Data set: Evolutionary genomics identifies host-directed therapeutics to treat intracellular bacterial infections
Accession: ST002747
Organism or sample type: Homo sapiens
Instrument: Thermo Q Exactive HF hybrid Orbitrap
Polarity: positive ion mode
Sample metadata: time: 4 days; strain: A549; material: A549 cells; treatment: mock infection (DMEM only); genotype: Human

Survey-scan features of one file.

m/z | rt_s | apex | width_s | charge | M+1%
304.1865 | 582 | 7.1e5 | 2 | - | -
314.6683 | 582 | 6.9e5 | 3 | 2 | 33
629.7264 | 582 | 5.8e5 | 3 | 1 | 47
401.2362 | 582 | 5.6e5 | 3 | 3 | 78
395.1090 | 582 | 3.7e5 | 4 | - | -
194.1028 | 582 | 3.3e5 | 3 | - | -
214.1051 | 582 | 2.9e5 | 5 | - | -
234.0249 | 582 | 2.3e5 | 3 | - | -
248.0876 | 583 | 7.0e5 | 3 | - | -
374.1292 | 583 | 4.2e5 | 3 | - | -
820.6922 | 583 | 4.1e5 | 3 | - | -
250.0932 | 583 | 3.9e5 | 3 | - | -
525.2742 | 583 | 3.7e5 | 4 | 3 | 49
298.0967 | 583 | 3.2e5 | 5 | - | -
214.0739 | 583 | 2.9e5 | 8 | - | -
651.2451 | 583 | 6.6e5 | 3 | - | -
820.5498 | 583 | 4.0e5 | 3 | - | -
322.1241 | 583 | 3.0e5 | 3 | - | -
183.3727 | 583 | 2.9e5 | 3 | - | -
184.7772 | 583 | 2.6e5 | 7 | - | -
292.1024 | 583 | 2.5e5 | 4 | - | -
718.2791 | 583 | 2.5e5 | 3 | - | -
627.1241 | 583 | 2.4e5 | 2 | - | -
626.3556 | 583 | 2.4e5 | 3 | 2 | 104
95.0491 | 584 | 9.3e5 | 50 | - | -
214.0772 | 584 | 9.1e5 | 37 | - | -
288.6786 | 584 | 6.2e5 | 3 | 2 | 46
321.7059 | 584 | 5.7e5 | 3 | 2 | 25
446.2355 | 584 | 5.2e5 | 3 | - | -
375.1983 | 584 | 4.9e5 | 3 | - | -
454.1552 | 584 | 4.4e5 | 3 | - | -
643.4886 | 584 | 2.5e5 | 2 | - | -
406.2482 | 584 | 1.2e6 | 3 | 2 | 46
248.6656 | 584 | 1.0e6 | 3 | - | -
370.7295 | 584 | 6.2e5 | 3 | - | -
531.2993 | 584 | 5.4e5 | 3 | 1 | 31
572.3226 | 584 | 4.0e5 | 3 | 3 | 54
634.2173 | 584 | 3.3e5 | 2 | - | -
214.0701 | 584 | 2.5e5 | 8 | - | -
646.8310 | 584 | 2.4e5 | 2 | - | -
284.1350 | 584 | 1.8e6 | 3 | 1 | 14
184.0809 | 584 | 1.6e6 | 24 | - | -
213.0981 | 584 | 8.0e5 | 4 | - | -
184.1191 | 584 | 6.4e5 | 4 | - | -
624.3205 | 584 | 3.0e5 | 4 | - | -
647.3725 | 584 | 2.9e5 | 2 | 2 | 51
184.0956 | 584 | 2.8e5 | 4 | - | -
496.3243 | 584 | 2.7e5 | 4 | - | -
184.0525 | 584 | 2.5e5 | 5 | - | -
184.0828 | 585 | 1.8e6 | 27 | - | -
184.0577 | 585 | 7.2e5 | 5 | - | -
270.1194 | 585 | 6.8e5 | 6 | - | -
208.6526 | 585 | 2.9e5 | 7 | - | -
332.5616 | 585 | 1.5e6 | 3 | 2 | 20
432.2198 | 585 | 1.4e6 | 3 | 1 | 17
73.7892 | 585 | 1.0e6 | 3 | - | -
349.7314 | 585 | 7.1e5 | 3 | 2 | 35
393.1615 | 585 | 6.9e5 | 3 | - | -
179.0483 | 585 | 6.1e5 | 13 | - | -
73.7905 | 585 | 5.1e5 | 3 | - | -
166.0261 | 585 | 5.0e5 | 3 | - | -
820.4043 | 585 | 4.1e5 | 7 | - | -
347.1922 | 585 | 3.4e5 | 3 | - | -
875.6931 | 585 | 3.0e5 | 3 | - | -
166.0305 | 585 | 2.8e5 | 3 | - | -
531.8009 | 585 | 2.8e5 | 4 | 2 | 61
675.7408 | 585 | 2.5e5 | 3 | - | -
678.9452 | 585 | 2.5e5 | 2 | - | -
664.6170 | 585 | 2.4e5 | 2 | - | -
820.6005 | 585 | 2.4e5 | 4 | - | -
136.0617 | 586 | 2.3e6 | 6 | 1 | 6
271.1034 | 586 | 9.0e5 | 3 | 1 | 20
762.0927 | 586 | 7.5e5 | 3 | 1 | 25
516.2587 | 586 | 5.6e5 | 2 | 2 | 35
675.9415 | 586 | 5.0e5 | 3 | - | -
442.7633 | 586 | 4.9e5 | 3 | 2 | 71
686.0973 | 586 | 4.7e5 | 3 | - | -
676.1420 | 586 | 4.0e5 | 3 | - | -
747.3932 | 586 | 3.8e5 | 3 | - | -
184.0280 | 586 | 6.0e5 | 3 | - | -
680.3408 | 586 | 8.7e5 | 3 | 2 | 67
303.1772 | 586 | 8.5e5 | 3 | - | -
514.6058 | 586 | 4.6e5 | 3 | 3 | 86
416.2135 | 586 | 2.3e5 | 4 | - | -
184.0900 | 587 | 4.3e5 | 14 | - | -
251.1664 | 587 | 4.2e5 | 4 | - | -
673.1384 | 587 | 2.2e6 | 3 | - | -
673.5394 | 587 | 1.4e6 | 3 | - | -
285.1191 | 587 | 1.0e6 | 5 | 1 | 13
184.0653 | 587 | 9.6e5 | 3 | - | -
305.1816 | 587 | 9.0e5 | 3 | 1 | 9
673.3390 | 588 | 2.3e6 | 3 | - | -
243.1086 | 588 | 1.3e6 | 3 | 1 | 14
672.9378 | 588 | 1.3e6 | 3 | 1 | 26
106.0863 | 588 | 1.2e6 | 11 | - | -
93.0738 | 588 | 1.2e6 | 8 | - | -
277.1393 | 588 | 1.1e6 | 3 | 1 | 13
673.7396 | 588 | 6.6e5 | 3 | - | -
418.2609 | 588 | 6.6e5 | 3 | 2 | 64
522.9390 | 588 | 5.6e5 | 3 | 3 | 122
756.0689 | 588 | 3.7e5 | 3 | 3 | 131
464.1637 | 588 | 2.8e5 | 2 | - | -
783.9036 | 588 | 2.4e5 | 3 | 2 | 73
401.0606 | 588 | 1.4e6 | 3 | 1 | 12
444.1029 | 588 | 6.2e5 | 4 | - | -
207.0052 | 588 | 5.2e5 | 4 | - | -
278.6943 | 589 | 2.4e6 | 3 | 2 | 29
243.0263 | 589 | 1.7e6 | 4 | 1 | 8
61.0398 | 589 | 8.7e5 | 9 | - | -
283.0188 | 589 | 8.5e5 | 3 | - | -
521.0666 | 589 | 3.4e5 | 3 | - | -
225.0158 | 589 | 2.2e6 | 4 | 1 | 8
127.0389 | 589 | 1.6e6 | 3 | 1 | 8
692.8929 | 589 | 3.8e5 | 3 | 2 | 72
307.7026 | 589 | 3.4e5 | 3 | 2 | 39
109.0284 | 589 | 2.3e5 | 4 | - | -
262.1509 | 589 | 2.8e6 | 4 | 1 | 15
715.8596 | 589 | 2.3e6 | 3 | 2 | 73
275.1712 | 589 | 1.4e6 | 3 | 1 | 17
462.2643 | 589 | 4.2e5 | 2 | 3 | 59
215.6478 | 589 | 3.6e5 | 4 | - | -
214.1087 | 589 | 2.5e5 | 9 | - | -
289.1617 | 590 | 1.6e6 | 3 | 1 | 11
310.0085 | 590 | 8.1e5 | 3 | - | -
503.7562 | 590 | 3.2e5 | 3 | - | -
488.2825 | 590 | 2.6e5 | 3 | - | -
342.1406 | 590 | 2.6e5 | 3 | - | -
433.2039 | 590 | 2.5e5 | 3 | - | -
458.9015 | 590 | 2.5e5 | 2 | 3 | 55
489.1145 | 590 | 9.5e5 | 3 | 1 | 21
474.9202 | 590 | 2.7e5 | 3 | - | -
214.1053 | 590 | 2.6e5 | 10 | - | -
613.9942 | 590 | 2.5e5 | 3 | 3 | 123
357.0556 | 590 | 2.5e5 | 2 | - | -
399.2405 | 591 | 1.1e6 | 3 | 2 | 36
373.5439 | 591 | 1.6e6 | 3 | 3 | 52
309.1823 | 591 | 8.4e5 | 3 | 3 | 62
206.1267 | 591 | 7.9e5 | 3 | 2 | 13
463.2697 | 591 | 7.0e5 | 3 | 2 | 44
122.0812 | 591 | 6.3e5 | 9 | - | -
333.1768 | 591 | 3.0e5 | 5 | - | -
405.1977 | 591 | 3.0e5 | 3 | - | -
582.0609 | 591 | 2.9e5 | 3 | - | -
411.2462 | 591 | 2.9e5 | 3 | - | -
184.0657 | 592 | 1.1e6 | 3 | - | -
283.1637 | 592 | 1.0e6 | 3 | 2 | 33
361.1827 | 592 | 6.2e5 | 3 | - | -
356.0758 | 592 | 3.3e5 | 2 | - | -
290.1457 | 592 | 2.5e6 | 3 | 1 | 10
261.1556 | 592 | 1.3e6 | 3 | 1 | 10
214.0800 | 592 | 8.3e5 | 13 | - | -
532.1873 | 592 | 4.4e5 | 2 | - | -
603.5721 | 592 | 3.4e5 | 5 | - | -
562.0953 | 592 | 3.2e5 | 1 | - | -
427.7511 | 592 | 2.8e5 | 4 | 2 | 77
271.1035 | 592 | 1.4e6 | 3 | 1 | 10
708.2555 | 592 | 2.9e5 | 3 | - | -
392.5510 | 593 | 1.1e6 | 3 | 3 | 38
324.0590 | 593 | 8.8e5 | 8 | - | -
603.3719 | 593 | 5.0e5 | 4 | - | -
458.7226 | 593 | 4.4e5 | 3 | 2 | 40
795.9115 | 593 | 2.8e5 | 3 | - | -
615.1545 | 593 | 1.0e6 | 3 | 1 | 31
77.0390 | 593 | 5.1e5 | 6 | - | -
706.0656 | 594 | 1.5e6 | 4 | 1 | 18
420.2528 | 594 | 1.2e6 | 4 | 2 | 49
95.0492 | 594 | 1.1e6 | 9 | - | -
630.0708 | 594 | 7.1e5 | 5 | 1 | 17
168.0655 | 594 | 6.4e5 | 3 | - | -
67.5653 | 594 | 3.7e5 | 3 | - | -
510.7247 | 594 | 3.6e5 | 5 | - | -
264.6788 | 594 | 3.2e5 | 5 | 2 | 32
405.0095 | 594 | 2.9e5 | 4 | - | -
262.1397 | 594 | 1.6e6 | 8 | 1 | 11
144.0655 | 594 | 1.3e6 | 3 | - | -
96.0444 | 594 | 8.1e5 | 3 | - | -
67.5641 | 594 | 6.8e5 | 3 | - | -
436.7383 | 594 | 5.8e5 | 3 | 2 | 60
241.0311 | 594 | 5.6e5 | 4 | - | -
126.0550 | 594 | 5.1e5 | 3 | - | -
422.0356 | 594 | 3.9e5 | 3 | - | -
795.6619 | 594 | 3.5e5 | 3 | 2 | 56
510.3234 | 594 | 3.2e5 | 7 | - | -
152.0195 | 594 | 2.9e5 | 3 | - | -
98.0600 | 594 | 2.9e5 | 3 | - | -
69.4559 | 594 | 2.9e5 | 3 | - | -
510.9249 | 594 | 2.7e5 | 3 | - | -
311.6744 | 595 | 5.7e5 | 3 | 2 | 44
507.9211 | 595 | 2.7e5 | 6 | - | -
505.1182 | 595 | 1.6e6 | 4 | - | -
93.0738 | 595 | 1.4e6 | 23 | - | -
505.3187 | 595 | 7.8e5 | 6 | - | -
717.7047 | 595 | 5.0e5 | 3 | 3 | 72
510.5240 | 595 | 5.0e5 | 5 | - | -
277.6867 | 595 | 2.5e5 | 3 | - | -
504.9176 | 595 | 2.0e6 | 6 | - | -
470.9260 | 595 | 4.6e5 | 3 | 3 | 61
291.1299 | 595 | 3.3e5 | 3 | - | -
192.1237 | 595 | 3.0e5 | 3 | - | -
208.6527 | 595 | 2.8e5 | 3 | - | -
775.3540 | 595 | 2.8e5 | 4 | - | -
507.7206 | 595 | 2.3e5 | 7 | - | -
299.1909 | 596 | 5.8e5 | 6 | - | -
187.6417 | 596 | 3.1e5 | 3 | - | -
300.6950 | 596 | 5.7e5 | 3 | 2 | 33
411.2304 | 596 | 4.6e5 | 3 | 3 | 50
504.7170 | 597 | 1.3e6 | 6 | 1 | 11
106.0863 | 597 | 1.2e6 | 40 | - | -
508.2856 | 597 | 8.4e5 | 3 | 2 | 44
271.6866 | 597 | 5.9e5 | 3 | 2 | 23
339.1928 | 597 | 4.6e5 | 3 | 3 | 51
631.1463 | 597 | 3.6e5 | 3 | - | -
391.1820 | 597 | 2.4e5 | 3 | - | -
340.0809 | 597 | 1.8e6 | 3 | 1 | 11
118.0862 | 597 | 1.7e6 | 12 | - | -
476.2778 | 597 | 1.5e6 | 3 | 2 | 52
252.1627 | 597 | 1.1e6 | 3 | 2 | 22
630.8952 | 597 | 5.3e5 | 2 | - | -
309.1655 | 597 | 4.9e5 | 5 | - | -
206.0553 | 597 | 4.8e5 | 3 | - | -
505.5193 | 597 | 4.3e5 | 2 | - | -
319.1612 | 597 | 2.8e5 | 4 | - | -
140.9951 | 597 | 2.6e5 | 10 | - | -
627.2025 | 597 | 2.6e5 | 4 | - | -
377.1664 | 597 | 2.5e5 | 3 | - | -
367.1394 | 597 | 2.3e5 | 3 | - | -
529.2895 | 598 | 8.9e5 | 3 | 3 | 104
430.2409 | 598 | 6.0e5 | 2 | 2 | 37
793.4304 | 598 | 5.8e5 | 3 | 2 | 88
180.0879 | 598 | 4.3e5 | 3 | - | -
499.1108 | 598 | 3.4e5 | 3 | - | -
499.3113 | 598 | 3.2e5 | 3 | - | -
287.1628 | 598 | 3.1e5 | 3 | 3 | 47
542.0683 | 598 | 2.5e5 | 3 | - | -
499.5119 | 598 | 2.6e5 | 6 | - | -
451.1669 | 598 | 6.1e5 | 3 | - | -
187.0001 | 599 | 1.5e6 | 18 | - | -
554.0784 | 599 | 1.4e6 | 3 | 1 | 18
321.1768 | 599 | 9.2e5 | 3 | 1 | 14
427.9214 | 599 | 5.7e5 | 3 | 3 | 76
779.4277 | 599 | 2.7e5 | 3 | - | -
204.0267 | 599 | 2.4e5 | 9 | - | -
214.1016 | 599 | 9.6e5 | 12 | - | -
214.1007 | 599 | 8.2e5 | 24 | - | -
77.0390 | 599 | 5.4e5 | 15 | - | -
214.1466 | 599 | 2.9e5 | 16 | - | -
216.1525 | 600 | 4.3e5 | 3 | - | -
330.2079 | 600 | 1.2e6 | 3 | 2 | 33
208.9820 | 600 | 3.3e5 | 4 | - | -
431.2976 | 600 | 2.5e5 | 4 | - | -
422.7065 | 601 | 1.2e6 | 3 | 2 | 45
469.2698 | 601 | 5.5e5 | 3 | 2 | 49
857.6709 | 601 | 3.5e5 | 2 | - | -
173.1340 | 601 | 3.1e5 | 3 | - | -
652.3153 | 601 | 2.4e5 | 2 | 2 | 88
298.0525 | 601 | 1.7e6 | 3 | 1 | 8
724.7380 | 601 | 2.8e5 | 3 | 3 | 71
857.3693 | 601 | 2.7e5 | 6 | 2 | 61
349.2030 | 601 | 2.8e5 | 3 | - | -
214.0703 | 601 | 2.6e5 | 22 | - | -
589.0444 | 602 | 7.3e5 | 2 | - | -
306.1972 | 602 | 4.5e5 | 3 | 2 | 32
473.1989 | 602 | 3.0e5 | 3 | - | -
779.6100 | 602 | 2.4e5 | 6 | - | -
118.0862 | 602 | 1.5e6 | 6 | - | -
567.0622 | 602 | 9.7e5 | 3 | 1 | 20
64.8975 | 602 | 5.3e5 | 3 | - | -
665.0391 | 602 | 5.0e5 | 3 | 1 | 15
97.0284 | 602 | 3.5e5 | 3 | - | -
64.8986 | 602 | 2.8e5 | 3 | - | -
249.1634 | 602 | 2.6e5 | 5 | 2 | 33
422.0358 | 603 | 2.2e6 | 3 | 1 | 10
61.0398 | 603 | 9.4e5 | 8 | - | -
443.7589 | 603 | 3.1e5 | 3 | - | -
857.5706 | 603 | 2.5e5 | 4 | - | -
261.0369 | 603 | 1.7e6 | 4 | 1 | 7
292.0425 | 603 | 4.2e5 | 3 | - | -
94.0450 | 603 | 4.2e5 | 2 | - | -
214.6398 | 603 | 3.5e5 | 5 | - | -
779.7009 | 603 | 2.4e5 | 14 | - | -
273.1739 | 604 | 2.6e5 | 4 | - | -
475.9523 | 604 | 1.3e6 | 3 | 3 | 61
156.5926 | 604 | 8.4e5 | 5 | - | -
589.0300 | 604 | 7.3e5 | 3 | 1 | 44
713.4248 | 604 | 4.4e5 | 3 | 2 | 72
444.7321 | 604 | 4.0e5 | 4 | 2 | 56
200.6368 | 604 | 3.5e5 | 5 | - | -
214.1496 | 605 | 2.6e5 | 6 | - | -
462.2620 | 605 | 3.5e5 | 3 | 2 | 43
444.0314 | 606 | 3.4e5 | 3 | - | -
347.2288 | 606 | 2.8e5 | 3 | - | -
590.0894 | 606 | 8.8e5 | 3 | 1 | 20
214.1092 | 606 | 2.6e5 | 8 | - | -
449.0633 | 607 | 5.3e5 | 3 | 1 | 33
94.0451 | 607 | 1.3e6 | 4 | - | -
95.0491 | 607 | 1.3e6 | 9 | - | -
111.0095 | 607 | 9.7e5 | 8 | - | -
82.5371 | 607 | 9.4e5 | 10 | - | -
207.9856 | 607 | 8.0e5 | 10 | 1 | 11
129.0200 | 607 | 7.2e5 | 9 | - | -
669.8670 | 607 | 5.2e5 | 3 | - | -
241.9993 | 607 | 4.9e5 | 4 | - | -
82.0138 | 607 | 4.0e5 | 7 | - | -
323.0909 | 607 | 3.6e5 | 6 | 1 | 19
669.6166 | 607 | 3.1e5 | 4 | 2 | 123
223.9886 | 607 | 3.0e5 | 6 | - | -
294.1792 | 607 | 2.8e5 | 3 | - | -
319.6719 | 607 | 2.7e5 | 5 | - | -
114.0036 | 607 | 2.5e5 | 10 | - | -
169.0458 | 607 | 2.4e6 | 7 | 1 | 14
123.0403 | 607 | 1.8e6 | 6 | 1 | 11
355.0188 | 607 | 1.6e6 | 3 | 1 | 9
265.0155 | 607 | 1.5e6 | 4 | 1 | 24
155.0301 | 607 | 1.2e6 | 8 | 1 | 14
203.0066 | 607 | 1.0e6 | 7 | - | -
654.0605 | 607 | 7.3e5 | 4 | 1 | 18
372.0454 | 607 | 4.0e5 | 3 | - | -
225.9960 | 607 | 3.7e5 | 5 | - | -
249.0122 | 607 | 3.5e5 | 5 | - | -
316.9869 | 607 | 3.1e5 | 5 | - | -
146.0298 | 607 | 2.9e5 | 10 | - | -
141.0509 | 607 | 2.7e5 | 7 | - | -
100.0243 | 607 | 2.7e5 | 8 | - | -
389.1317 | 607 | 2.6e5 | 5 | - | -
192.0617 | 608 | 1.3e6 | 6 | - | -
164.0668 | 608 | 2.6e5 | 5 | - | -
230.6347 | 609 | 2.9e5 | 4 | - | -
284.1716 | 609 | 1.3e6 | 6 | 1 | 12
179.0485 | 609 | 8.7e5 | 4 | - | -
308.0910 | 609 | 3.9e5 | 3 | - | -
293.1355 | 609 | 3.5e5 | 10 | - | -
506.0834 | 609 | 3.4e5 | 3 | 1 | 41
166.1137 | 610 | 2.0e6 | 3 | 2 | 12
307.0831 | 610 | 1.7e6 | 3 | 2 | 27
635.1275 | 610 | 1.4e6 | 3 | 1 | 42
61.0398 | 610 | 8.6e5 | 3 | - | -
312.1777 | 610 | 6.2e5 | 3 | 1 | 13
318.0679 | 610 | 6.2e5 | 3 | 2 | 42
68.1274 | 610 | 6.1e5 | 3 | - | -
146.1652 | 610 | 3.5e5 | 9 | - | -
68.1286 | 610 | 3.3e5 | 3 | - | -
733.1057 | 610 | 3.0e5 | 3 | 1 | 32
750.0728 | 610 | 2.9e5 | 2 | 3 | 134
624.1434 | 610 | 2.9e5 | 2 | 2 | 65
153.2871 | 610 | 2.6e5 | 3 | - | -
355.0740 | 610 | 2.1e6 | 3 | 1 | 12
423.2328 | 610 | 6.8e5 | 3 | 2 | 40
455.2542 | 610 | 3.2e5 | 3 | 2 | 30
723.6942 | 610 | 2.9e5 | 2 | 3 | 118
280.6737 | 610 | 2.4e5 | 3 | - | -
282.4910 | 610 | 2.9e5 | 3 | 3 | 46
214.1052 | 611 | 3.4e5 | 15 | - | -
214.0337 | 611 | 2.8e5 | 3 | - | -
342.8771 | 611 | 2.4e5 | 3 | 3 | 72
61.0398 | 611 | 1.0e6 | 2 | - | -
74.0965 | 612 | 9.6e5 | 6 | - | -
383.5296 | 612 | 6.6e5 | 3 | 2 | 41
216.6319 | 612 | 3.0e5 | 5 | 2 | 22
303.2138 | 612 | 9.0e5 | 6 | 1 | 14
275.2077 | 612 | 5.4e5 | 10 | 1 | 18
487.2136 | 613 | 4.7e5 | 3 | 1 | 18
429.0402 | 613 | 2.8e5 | 10 | - | -
252.1505 | 613 | 2.6e5 | 3 | 2 | 33
95.0492 | 613 | 1.2e6 | 6 | - | -
545.2754 | 613 | 6.2e5 | 3 | 2 | 62
152.1106 | 613 | 5.4e5 | 6 | 2 | 20
180.6213 | 613 | 2.6e5 | 7 | - | -
74.0964 | 613 | 8.4e5 | 7 | - | -
363.8526 | 613 | 6.3e5 | 4 | 3 | 58
428.0366 | 614 | 2.2e6 | 18 | - | -
93.0738 | 614 | 9.3e5 | 3 | - | -
243.0739 | 614 | 4.7e5 | 14 | - | -
403.9992 | 614 | 1.2e6 | 5 | - | -
425.0442 | 614 | 6.3e5 | 15 | - | -
249.0540 | 614 | 6.3e5 | 5 | - | -
680.9993 | 614 | 4.3e5 | 3 | - | -
606.0843 | 614 | 3.5e5 | 3 | - | -
404.0247 | 614 | 2.8e5 | 14 | - | -
581.0415 | 615 | 1.4e6 | 3 | 1 | 17
97.0284 | 615 | 3.6e5 | 4 | - | -
603.0088 | 616 | 1.0e6 | 3 | 1 | 29
422.0357 | 616 | 8.0e5 | 4 | 1 | 14
66.4507 | 616 | 4.2e5 | 3 | - | -
484.6613 | 616 | 3.1e5 | 4 | - | -
705.9396 | 616 | 2.8e5 | 10 | - | -
484.3753 | 617 | 3.7e5 | 2 | - | -
484.8045 | 617 | 3.3e5 | 3 | - | -
94.0451 | 617 | 8.1e5 | 8 | - | -
823.9286 | 617 | 4.6e5 | 7 | - | -
706.3696 | 617 | 4.0e5 | 2 | - | -
484.5184 | 617 | 2.7e5 | 4 | - | -
564.9359 | 617 | 2.4e5 | 2 | 3 | 141
565.1029 | 618 | 3.3e5 | 4 | 3 | 84
444.0315 | 619 | 5.3e5 | 16 | 1 | 13
706.0827 | 619 | 4.3e5 | 5 | - | -
706.2258 | 619 | 3.9e5 | 4 | - | -
371.0137 | 619 | 3.2e5 | 4 | - | -
100.0759 | 619 | 1.9e6 | 3 | - | -
110.0087 | 620 | 2.0e6 | 6 | - | -
93.0738 | 620 | 1.1e6 | 20 | - | -
